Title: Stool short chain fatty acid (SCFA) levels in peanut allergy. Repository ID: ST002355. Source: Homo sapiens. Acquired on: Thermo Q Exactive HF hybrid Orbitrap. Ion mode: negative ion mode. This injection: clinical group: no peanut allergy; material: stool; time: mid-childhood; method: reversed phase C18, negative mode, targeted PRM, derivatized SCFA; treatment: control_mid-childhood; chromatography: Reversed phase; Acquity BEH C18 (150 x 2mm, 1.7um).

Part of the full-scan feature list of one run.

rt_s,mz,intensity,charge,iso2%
303,255.9220,9.5e3,-,-
303,187.9339,8.2e3,-,-
303,411.8554,5.8e3,-,-
303,459.0228,5.6e3,-,-
303,174.9334,5.0e3,-,-
303,228.9941,7.5e3,-,-
303,470.2668,7.6e3,-,-
303,186.8875,6.7e3,-,-
303,189.8885,5.9e3,-,-
303,434.8742,5.6e3,-,-
303,295.9056,5.6e3,-,-
303,433.8372,5.3e3,-,-
304,182.9211,1.6e4,-,-
304,339.9122,7.6e3,-,-
304,178.9936,6.1e3,-,-
304,174.9150,2.4e4,-,-
304,231.9555,6.5e3,-,-
304,235.8626,1.6e4,-,-
304,180.9300,1.2e4,-,-
304,207.8784,8.4e3,-,-
304,359.8531,7.2e3,-,-
304,482.8123,5.8e3,-,-
304,244.9603,5.6e3,-,-
304,272.9444,5.5e3,-,-
304,334.1162,2.9e4,-,-
304,222.9194,6.8e3,-,-
304,263.8896,6.6e3,-,-
304,240.9030,5.9e3,-,-
304,383.8519,5.9e3,-,-
304,261.9199,5.9e3,-,-
304,264.9287,5.7e3,-,-
304,248.8910,5.1e3,-,-
305,199.8993,1.4e4,-,-
305,390.8924,5.6e3,-,-
305,384.8628,5.4e3,-,-
305,347.9425,4.9e3,-,-
305,174.9965,2.6e4,-,-
305,427.1476,2.1e4,-,-
305,182.9212,1.5e4,-,-
305,235.8632,1.1e4,-,-
305,421.8429,6.8e3,-,-
305,317.8924,5.7e3,-,-
305,366.8880,6.9e3,-,-
305,290.8737,5.7e3,-,-
305,270.9488,5.7e3,-,-
305,236.1040,5.6e3,-,-
305,442.8946,1.3e4,-,-
305,154.9457,6.1e3,-,-
305,353.8568,6.0e3,-,-
305,214.9484,5.7e3,-,-
305,231.8712,5.5e3,-,-
306,323.9095,7.7e3,-,-
306,303.9323,7.6e3,-,-
306,160.9146,5.6e3,-,-
306,326.8547,5.1e3,-,-
306,182.9210,1.4e4,-,-
306,177.9516,6.2e3,-,-
306,225.0619,5.9e3,-,-
306,414.8905,5.2e3,-,-
306,308.9123,5.0e3,-,-
307,254.9417,6.9e3,-,-
307,324.9085,5.9e3,-,-
307,445.8319,5.0e3,-,-
307,322.1524,1.8e4,-,-
308,267.9091,4.9e3,-,-
308,182.9211,1.4e4,-,-
308,423.8434,6.1e3,-,-
308,265.9279,5.4e3,-,-
309,173.1178,6.2e3,-,-
309,308.9073,6.0e3,-,-
309,319.8894,4.9e3,-,-
309,492.1480,6.3e3,-,-
309,151.0392,6.0e3,-,-
309,389.0253,1.6e4,-,-
309,387.9441,1.1e4,-,-
309,276.9221,6.2e3,-,-
309,155.8733,6.0e3,-,-
309,189.0528,5.9e3,-,-
309,399.9698,5.9e3,-,-
309,244.9604,5.4e3,-,-
309,356.9245,5.2e3,-,-
310,323.0347,1.4e4,-,-
310,416.0444,8.9e3,-,-
310,225.0618,6.2e3,-,-
310,332.0638,5.8e3,-,-
310,475.9891,2.8e4,-,-
310,174.9138,2.3e4,-,-
310,199.8993,1.5e4,-,-
310,235.8608,1.4e4,-,-
310,180.9287,1.1e4,-,-
310,180.8127,9.6e3,-,-
310,365.0042,9.4e3,-,-
310,407.2055,7.6e3,-,-
310,242.8764,6.9e3,-,-
310,365.9026,6.4e3,-,-
310,363.8891,5.4e3,-,-
310,377.0720,3.1e4,-,-
310,467.0415,2.7e4,-,-
310,182.9211,2.0e4,-,-
310,348.0566,1.8e4,-,-
310,361.0465,1.8e4,-,-
310,383.0286,8.6e3,-,-
310,332.9325,5.7e3,-,-
310,397.9728,1.7e4,-,-
310,165.0186,1.1e4,-,-
310,381.0150,5.4e3,-,-
310,391.0224,5.2e3,-,-
310,389.9412,5.0e3,-,-
310,196.9433,4.9e3,-,-
311,363.0040,6.9e3,-,-
311,296.0891,5.4e3,-,-
311,281.8551,5.2e3,-,-
311,256.9373,5.0e3,-,-
311,265.0857,1.6e4,-,-
311,394.0404,8.2e3,-,-
311,396.9543,7.3e3,-,-
311,363.9651,5.9e3,-,-
311,322.1525,5.5e3,-,-
311,215.9264,5.5e3,-,-
311,226.9004,5.3e3,-,-
311,422.9455,5.0e3,-,-
311,364.9727,7.3e3,-,-
311,177.9516,4.9e3,-,-
312,395.9619,6.0e3,-,-
312,189.8885,5.7e3,-,-
312,207.9758,5.5e3,-,-
312,292.8706,6.6e3,-,-
312,228.9941,6.4e3,-,-
312,309.8800,6.0e3,-,-
312,154.9457,5.1e3,-,-
312,214.9484,6.6e3,-,-
312,186.9334,5.2e3,-,-
312,259.9195,4.8e3,-,-
312,227.9667,6.3e3,-,-
312,423.8434,5.2e3,-,-
312,216.9370,5.2e3,-,-
313,366.8880,7.9e3,-,-
313,333.8955,6.3e3,-,-
313,329.8389,5.8e3,-,-
313,414.8905,5.6e3,-,-
313,276.9800,5.3e3,-,-
313,265.0944,7.5e3,-,-
313,156.9868,7.4e3,-,-
313,230.8999,6.7e3,-,-
313,244.9603,6.7e3,-,-
313,240.9247,6.5e3,-,-
313,453.8557,5.2e3,-,-
313,308.9123,4.9e3,-,-
313,205.1079,4.9e3,-,-
313,447.9100,7.6e3,-,-
313,163.0393,6.4e3,-,-
313,469.9135,5.9e3,-,-
313,288.9150,5.8e3,-,-
313,272.0351,6.6e3,-,-
313,226.8996,5.6e3,-,-
314,182.9211,1.3e4,-,-
314,216.9665,7.8e3,-,-
314,254.9266,6.7e3,-,-
314,488.8949,6.0e3,-,-
314,272.9445,5.0e3,-,-
314,380.9233,5.7e3,-,-
314,267.8871,5.4e3,-,-
314,160.8413,6.3e3,-,-
314,482.8123,6.2e3,-,-
314,271.9022,5.0e3,-,-
314,222.9194,7.4e3,-,-
314,251.0787,4.9e3,-,-
315,301.8782,5.2e3,-,-
315,182.9209,1.4e4,-,-
315,164.0459,1.2e4,-,-
315,163.8967,7.0e3,-,-
315,400.9098,6.0e3,-,-
315,248.8914,4.9e3,-,-
315,174.9148,2.6e4,-,-
315,428.0929,2.3e4,-,-
315,206.0569,2.2e4,-,-
315,235.8623,1.5e4,-,-
315,180.9293,1.3e4,-,-
315,377.0956,9.4e3,-,-
315,207.8776,7.1e3,-,-
315,352.9197,6.6e3,-,-
315,283.9545,5.6e3,-,-
315,193.9263,5.0e3,-,-
316,283.9296,5.3e3,-,-
316,226.1105,5.2e3,-,-
316,483.8548,5.1e3,-,-
316,165.9299,4.9e3,-,-
316,280.9384,4.8e3,-,-
316,314.0999,1.4e4,-,-
316,350.0766,1.3e4,-,-
316,189.9207,5.9e3,-,-
316,410.8131,5.4e3,-,-
316,265.9280,5.0e3,-,-
316,224.8828,4.9e3,-,-
317,199.8991,1.3e4,-,-
317,270.9488,6.9e3,-,-
317,294.9152,5.7e3,-,-
317,294.1101,1.4e4,-,-
317,182.9211,1.3e4,-,-
317,296.8906,7.3e3,-,-
